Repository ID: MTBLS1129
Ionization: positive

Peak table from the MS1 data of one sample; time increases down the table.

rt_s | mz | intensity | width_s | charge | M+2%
478 | 604.437 | 4.5e3 | 10 | - | -
478 | 473.301 | 1.4e4 | 4 | 1 | -
478 | 322.345 | 1.2e4 | 4 | 1 | -
478 | 516.572 | 9.1e3 | 3 | - | -
478 | 494.763 | 8.9e3 | 3 | - | -
478 | 700.463 | 4.0e3 | 3 | - | -
479 | 340.355 | 5.0e3 | 3 | - | -
479 | 812.597 | 5.9e3 | 3 | - | -
479 | 340.352 | 5.0e3 | 5 | - | -
479 | 229.142 | 7.9e3 | 3 | - | -
479 | 465.350 | 5.2e3 | 2 | - | -
480 | 794.597 | 9.2e3 | 3 | - | -
480 | 770.595 | 5.6e3 | 2 | - | -
480 | 400.302 | 4.9e3 | 24 | 1 | -
480 | 377.241 | 1.4e4 | 3 | 1 | -
480 | 744.580 | 1.0e4 | 50 | - | -
480 | 391.192 | 4.6e3 | 2 | - | -
480 | 915.539 | 4.2e3 | 29 | - | -
480 | 332.331 | 1.8e4 | 2 | - | -
480 | 389.199 | 1.5e4 | 3 | - | -
480 | 256.263 | 1.2e4 | 2 | - | -
480 | 393.212 | 9.0e3 | 2 | - | -
480 | 310.307 | 8.9e3 | 1 | - | -
481 | 496.371 | 3.0e4 | 6 | 1 | -
481 | 518.354 | 1.7e4 | 6 | 1 | -
481 | 564.339 | 1.1e4 | 4 | 1 | -
481 | 466.536 | 4.2e3 | 4 | - | -
481 | 760.863 | 5.1e3 | 26 | - | -
481 | 329.274 | 4.6e3 | 8 | 2 | -
481 | 796.628 | 4.1e3 | 5 | - | -
481 | 540.532 | 2.8e4 | 4 | 1 | -
481 | 762.587 | 1.7e4 | 47 | - | -
481 | 747.603 | 5.0e3 | 48 | - | -
481 | 774.618 | 4.6e3 | 21 | - | -
482 | 184.073 | 2.0e4 | 50 | - | -
482 | 422.301 | 6.5e3 | 6 | 1 | -
482 | 665.465 | 9.8e3 | 85 | - | -
482 | 748.524 | 8.0e3 | 40 | - | -
482 | 125.085 | 1.9e4 | 21 | - | -
482 | 560.411 | 9.2e3 | 6 | 1 | -
